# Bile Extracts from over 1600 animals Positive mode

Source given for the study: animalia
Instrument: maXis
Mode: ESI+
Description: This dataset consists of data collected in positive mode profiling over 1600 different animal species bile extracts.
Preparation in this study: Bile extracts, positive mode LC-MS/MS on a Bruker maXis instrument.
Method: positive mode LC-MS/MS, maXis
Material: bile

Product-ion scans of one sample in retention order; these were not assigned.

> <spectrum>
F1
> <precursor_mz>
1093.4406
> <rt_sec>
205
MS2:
442.254 5
444.285 100
445.288 34
446.292 4
460.276 3
462.296 61
463.301 20
464.311 4
542.247 15
543.247 4

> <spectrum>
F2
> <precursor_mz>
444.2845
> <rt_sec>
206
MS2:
115.050 2
119.085 3
145.100 3
147.115 2
159.115 3
161.136 3
170.055 76
171.058 8
172.071 12
173.073 3
196.070 3
255.211 7
267.213 3
284.237 3
300.236 2
327.191 3
426.276 20
427.273 4
442.266 8
444.284 100

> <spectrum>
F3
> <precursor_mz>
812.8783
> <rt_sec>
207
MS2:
301.114 3
418.190 9
442.265 13
444.285 100
445.283 29
446.294 7
460.282 6
462.293 52
463.298 15
540.228 5
542.190 4
542.239 11
570.299 3

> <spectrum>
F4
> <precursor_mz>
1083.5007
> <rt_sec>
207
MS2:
114.055 7
387.226 5
422.268 5
427.153 6
442.271 19
443.258 9
444.206 11
444.282 91
445.099 5
445.242 11
445.281 20
448.260 6
460.207 7
460.240 10
460.288 23
461.290 10
462.294 100
463.225 7
463.306 47
464.141 5
464.303 6
471.245 8
526.141 5
540.235 7
542.259 27
543.267 11
544.236 5
921.457 6
921.582 21
922.562 16
923.544 19
923.602 17
924.581 10
925.393 5
1001.546 5
1020.379 5

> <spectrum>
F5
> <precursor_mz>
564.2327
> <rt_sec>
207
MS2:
105.069 4
149.135 4
170.055 12
175.105 4
193.041 4
197.127 5
199.142 4
209.094 4
258.160 3
377.290 4
395.300 5
413.312 4
425.248 4
437.166 4
442.265 25
443.275 9
444.282 49
445.292 18
446.216 5
448.207 4
448.257 13
449.256 4
462.294 17
463.213 8
463.295 27
464.250 100
465.189 6
465.250 30
466.176 6
466.264 89
467.155 7
467.274 28
483.118 4
486.229 5
500.247 9
501.146 7

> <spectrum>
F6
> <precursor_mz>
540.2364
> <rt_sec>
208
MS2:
170.056 9
442.268 100
443.272 26
444.282 25
445.288 5

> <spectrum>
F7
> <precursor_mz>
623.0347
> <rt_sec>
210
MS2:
125.990 4
287.948 4
289.945 7
291.934 4
311.950 3
331.954 12
333.950 3
351.958 8
353.957 4
373.962 4
393.970 22
395.967 4
413.975 12
415.972 14
455.987 18
457.982 6
475.995 22
477.989 41
478.985 5
540.005 98
541.008 13
558.017 35
559.019 5
623.032 100

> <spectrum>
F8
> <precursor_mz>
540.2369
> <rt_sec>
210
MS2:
170.056 25
172.074 8
426.275 14
442.267 53
443.270 13
444.283 100
445.286 22

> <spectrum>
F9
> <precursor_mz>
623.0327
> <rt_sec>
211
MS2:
125.992 4
269.938 5
287.946 6
289.943 8
290.928 4
291.938 4
309.952 4
329.961 4
331.953 12
333.948 5
351.959 7
353.956 4
373.964 4
393.971 24
395.968 5
413.975 14
415.974 17
455.988 20
457.981 7
475.994 24
477.990 40
478.990 5
540.006 99
541.008 14
558.015 32
559.015 4
623.032 100

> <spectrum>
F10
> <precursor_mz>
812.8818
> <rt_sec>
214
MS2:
442.270 5
444.285 100
445.289 32
446.287 5
462.298 49
463.298 12
542.254 4

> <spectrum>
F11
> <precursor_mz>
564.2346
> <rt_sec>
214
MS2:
170.055 12
426.271 7
442.270 5
444.284 26
445.292 8
448.257 12
464.249 28
465.255 8
466.162 5
466.267 100
467.271 26
468.273 6

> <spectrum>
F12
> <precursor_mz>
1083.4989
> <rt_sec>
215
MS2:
411.188 4
426.259 3
442.272 22
443.274 8
444.196 8
444.284 100
445.231 7
445.290 41
446.284 5
460.275 12
461.291 4
462.176 5
462.293 97
463.230 5
463.295 25
464.286 6
465.270 3
492.275 4
542.247 12
543.256 3
548.276 3
576.239 3
920.410 3
921.569 18
922.521 3
922.574 7
923.511 8
923.593 14
924.588 13
925.595 3
1003.575 5

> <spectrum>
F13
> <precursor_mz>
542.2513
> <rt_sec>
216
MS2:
170.056 48
171.059 4
172.070 6
426.275 21
427.280 6
442.269 100
443.273 34
444.283 80
445.286 22
446.289 3

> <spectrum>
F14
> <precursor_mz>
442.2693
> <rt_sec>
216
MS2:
109.099 3
110.072 3
115.088 3
133.066 2
136.038 2
145.096 4
147.099 4
159.091 5
170.056 33
172.078 9
173.093 4
175.114 5
176.144 3
178.007 2
187.109 3
189.096 3
194.089 4
197.132 4
198.087 2
205.090 4
224.050 2
228.082 2
260.134 2
293.083 3
297.185 3
300.213 7
300.234 6
301.239 3
315.202 6
396.233 3
424.251 2
426.223 3
426.258 4
426.284 5
427.264 4
442.272 100

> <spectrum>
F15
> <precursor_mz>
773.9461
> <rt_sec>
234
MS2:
337.252 15
338.255 4
462.266 100
463.269 30
464.268 8
480.277 42
481.280 13
482.278 4
498.287 28
499.290 9
516.299 12
517.301 4

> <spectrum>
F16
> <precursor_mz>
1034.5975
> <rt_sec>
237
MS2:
337.251 12
338.255 3
462.266 100
463.269 33
464.268 9
480.276 49
481.280 16
482.277 5
498.287 35
499.290 11
500.288 3
516.297 14
517.301 4
1031.592 9
1032.596 6

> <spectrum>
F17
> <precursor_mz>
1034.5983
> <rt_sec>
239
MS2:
337.251 12
338.255 3
462.266 100
463.269 33
464.268 10
480.277 49
481.280 16
482.278 5
498.287 34
499.290 11
500.289 3
516.298 13
517.300 4
1031.594 8
1032.596 5

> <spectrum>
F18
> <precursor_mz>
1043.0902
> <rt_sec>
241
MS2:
337.246 4
462.268 67
463.269 18
464.267 5
480.174 3
480.278 62
481.279 19
482.277 5
498.288 63
499.292 20
500.290 7
516.301 43
517.300 12
520.268 8
538.181 6
538.281 100
539.284 34
540.282 13
1013.578 3
1031.598 41
1032.594 29
1033.588 11
1034.593 5

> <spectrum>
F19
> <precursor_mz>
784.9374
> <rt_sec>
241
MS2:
148.004 4
319.243 4
337.252 21
338.261 5
395.256 6
413.267 9
462.266 95
463.270 28
464.265 10
480.276 41
481.281 11
482.281 4
484.246 5
498.285 20
499.291 6
500.300 3
502.258 9
503.265 3
516.295 8
520.273 20
521.272 8
522.266 3
538.280 100
539.203 3
539.283 33
540.282 10

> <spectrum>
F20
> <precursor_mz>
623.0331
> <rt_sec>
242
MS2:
269.935 4
287.947 4
289.944 7
291.938 5
329.959 4
331.954 9
333.944 4
351.960 8
353.953 5
373.970 4
393.971 21
395.966 4
413.979 13
415.973 13
455.984 18
457.985 7
475.994 20
477.989 38
478.982 4
540.006 100
541.009 11
558.016 32
559.017 5
623.033 95

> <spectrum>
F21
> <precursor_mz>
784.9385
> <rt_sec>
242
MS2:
337.250 17
338.255 3
395.256 4
413.265 8
462.266 89
463.271 23
464.265 8
480.274 32
481.280 11
482.279 4
484.257 4
498.289 21
499.294 7
502.263 9
503.256 3
516.298 7
520.270 22
521.277 8
538.281 100
539.286 29
540.281 10

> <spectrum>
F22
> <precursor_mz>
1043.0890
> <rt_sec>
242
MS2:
337.249 4
462.266 54
463.270 16
464.265 6
480.277 53
481.278 15
482.279 5
498.286 57
499.291 19
500.288 6
516.300 36
517.300 11
518.299 4
520.269 7
538.281 100
539.286 34
540.281 10
1013.594 3
1031.597 35
1032.590 24
1033.602 13
1034.592 3

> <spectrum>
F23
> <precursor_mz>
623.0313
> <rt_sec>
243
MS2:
204.975 4
245.937 3
269.940 3
287.948 4
289.942 6
290.930 5
291.937 5
311.947 4
329.960 5
331.953 11
333.946 4
349.963 3
351.958 9
353.956 6
373.966 5
391.974 3
393.969 22
395.966 4
413.976 14
415.971 15
455.987 18
457.981 6
475.994 24
477.989 41
478.987 6
540.005 100
541.009 13
558.017 34
559.024 4
623.032 92

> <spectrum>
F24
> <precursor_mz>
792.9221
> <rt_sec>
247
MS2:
126.024 4
319.239 8
337.254 20
338.248 6
413.248 4
462.266 100
463.272 34
464.270 10
480.275 38
481.229 4
481.273 13
482.277 8
498.284 15
499.294 5
500.210 9
500.282 4
502.263 7
516.302 8
518.222 8
520.266 4
538.282 18
539.261 5
539.296 4
554.234 6
560.256 7

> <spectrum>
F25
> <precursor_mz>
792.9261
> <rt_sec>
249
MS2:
213.165 3
319.238 5
337.253 24
338.258 5
413.267 4
462.267 100
463.270 29
464.265 11
480.191 3
480.279 40
481.285 10
498.292 17
499.294 10
500.214 12
500.284 3
501.213 3
502.259 4
516.272 5
518.231 8
519.230 4
520.279 4
538.180 3
538.283 26
539.284 6
554.244 6
555.240 4
560.249 5

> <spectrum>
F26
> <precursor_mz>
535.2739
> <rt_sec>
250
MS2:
126.023 10
148.003 57
159.116 6
199.145 3
208.064 12
209.131 8
227.141 8
295.201 3
319.242 12
337.250 30
338.256 11
352.157 4
359.231 6
377.247 5
395.257 23
413.264 27
462.265 100
463.270 30
464.266 9
480.282 10
481.287 4
484.248 40
485.265 3
500.215 21
501.220 4
502.258 44
503.273 5
518.227 13
519.227 4
520.272 22

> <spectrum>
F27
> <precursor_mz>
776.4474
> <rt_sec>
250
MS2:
319.241 3
337.251 17
338.255 4
462.266 100
463.269 32
464.267 10
480.277 42
481.280 14
482.278 4
498.287 26
499.291 8
516.297 9
517.299 3

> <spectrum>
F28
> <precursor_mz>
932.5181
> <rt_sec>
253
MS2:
208.065 3
319.241 4
337.250 26
338.253 7
462.159 3
462.266 100
463.269 31
464.262 9
480.276 30
481.282 9
482.288 4
498.279 11
499.289 4

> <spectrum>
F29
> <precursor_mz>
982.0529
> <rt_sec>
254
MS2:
337.252 7
462.266 100
463.268 23
464.261 8
480.278 75
481.281 22
482.269 9
498.289 74
499.291 21
500.284 7
516.298 59
517.299 19
518.297 8

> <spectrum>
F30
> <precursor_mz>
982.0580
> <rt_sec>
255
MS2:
337.257 6
462.265 100
463.269 32
464.281 12
465.266 3
465.294 4
469.352 4
480.278 88
481.279 25
482.278 9
498.193 6
498.287 77
499.291 25
500.285 9
516.299 55
517.300 16
518.303 9

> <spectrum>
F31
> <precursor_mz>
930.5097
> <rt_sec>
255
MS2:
227.145 3
319.241 6
337.251 21
462.267 100
463.272 27
464.268 6
480.276 29
481.280 7
498.286 11
499.292 3
516.305 4

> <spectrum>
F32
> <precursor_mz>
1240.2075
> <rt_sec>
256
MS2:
413.183 3
462.264 45
463.272 15
464.260 6
480.280 54
481.284 16
482.289 6
498.288 71
499.230 5
499.297 19
500.291 13
516.185 4
516.301 73
517.310 19
518.298 10
538.229 3
538.273 9
539.278 3
1013.526 6
1031.273 4
1031.386 5
1031.590 100
1032.480 6
1032.595 67
1033.493 8
1033.603 33
1034.602 12
1035.627 3
1053.552 7
1054.499 3

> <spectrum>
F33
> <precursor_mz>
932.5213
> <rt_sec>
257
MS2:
208.057 4
319.244 6
337.252 21
338.255 5
462.155 4
462.267 100
463.267 29
464.269 12
480.278 31
481.278 7
498.290 12
499.293 5
516.299 5

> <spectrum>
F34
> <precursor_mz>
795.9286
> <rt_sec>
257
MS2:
319.242 3
337.193 4
337.252 22
338.257 4
367.160 3
395.252 5
413.267 6
414.269 4
462.154 3
462.265 100
463.162 4
463.272 29
464.268 11
480.280 32
481.285 8
484.255 4
498.226 3
498.287 15
499.290 7
500.224 7
502.257 7
503.283 3
516.303 6
518.227 4
520.271 16
521.257 7
522.247 3
538.281 75
539.281 23
540.275 11
541.277 3
542.249 5
554.248 7
560.266 22
561.275 7
562.239 3

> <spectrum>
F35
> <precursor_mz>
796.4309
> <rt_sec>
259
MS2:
126.022 6
309.258 8
337.251 23
395.258 7
413.260 8
446.260 8
462.264 100
463.268 50
464.263 11
465.284 15
480.204 9
480.279 46
481.266 18
482.273 13
483.267 9
498.286 23
499.291 11
500.220 9
500.299 8
502.231 10
502.259 12
516.303 7
520.209 9
520.272 40
521.264 13
522.287 12
523.288 7
538.193 10
538.277 83
539.274 25
540.276 7
542.257 14
543.258 6
560.267 29
561.254 7
562.260 7

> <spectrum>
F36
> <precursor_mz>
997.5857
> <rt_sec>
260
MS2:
309.258 12
319.245 4
337.251 12
355.264 20
356.266 4
373.268 6
410.249 3
446.270 31
447.276 9
462.267 11
463.267 3
464.279 28
465.283 8
480.278 72
481.279 19
482.287 24
483.297 6
498.287 100
499.288 26
500.291 16
520.279 3
538.281 4

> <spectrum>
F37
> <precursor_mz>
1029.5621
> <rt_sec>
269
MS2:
126.020 4
309.260 8
319.254 3
337.255 21
338.255 13
355.261 13
356.258 4
373.279 5
446.268 4
462.265 73
463.262 20
464.277 10
466.293 3
476.268 4
478.245 59
479.246 19
480.276 75
481.274 25
482.285 8
494.296 12
495.305 5
496.254 24
497.240 6
498.289 100
499.290 24
500.286 12
502.249 3
512.298 4
514.268 17
515.220 4
515.271 5
516.288 4
520.261 8
532.278 8
538.274 7
554.261 10

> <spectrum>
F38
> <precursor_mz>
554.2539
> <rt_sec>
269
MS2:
126.022 14
148.004 11
163.980 36
178.015 100
209.133 15
211.147 9
225.164 9
250.117 12
251.184 15
253.189 11
337.255 11
377.250 11
377.284 11
395.258 20
413.264 36
456.321 16
457.339 16
473.308 22
473.329 23
474.332 9
475.341 47
476.342 9
498.256 21
499.262 12
500.228 56
501.229 13
502.292 12
516.277 42
517.267 20
518.235 36
520.231 12
520.296 15
534.274 14
536.241 31
537.219 10
554.246 86

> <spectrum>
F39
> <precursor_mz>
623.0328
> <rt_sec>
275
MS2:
125.991 4
269.936 5
287.947 4
289.942 6
290.927 4
291.941 6
311.946 4
331.952 11
333.951 4
351.958 8
353.955 5
373.964 5
393.971 23
395.967 4
413.976 12
415.972 14
455.989 19
457.983 7
475.992 21
477.989 38
478.989 4
540.006 98
541.011 12
558.019 34
559.019 4
623.033 100

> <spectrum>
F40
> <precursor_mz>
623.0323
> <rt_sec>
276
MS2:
269.935 4
287.950 4
289.942 7
291.938 4
329.960 4
331.954 12
351.960 9
353.955 5
373.966 5
391.970 4
393.969 22
395.969 5
413.976 14
415.974 14
455.985 17
457.984 7
475.995 21
477.989 38
478.983 5
540.005 97
541.007 10
558.016 33
559.018 4
623.031 100
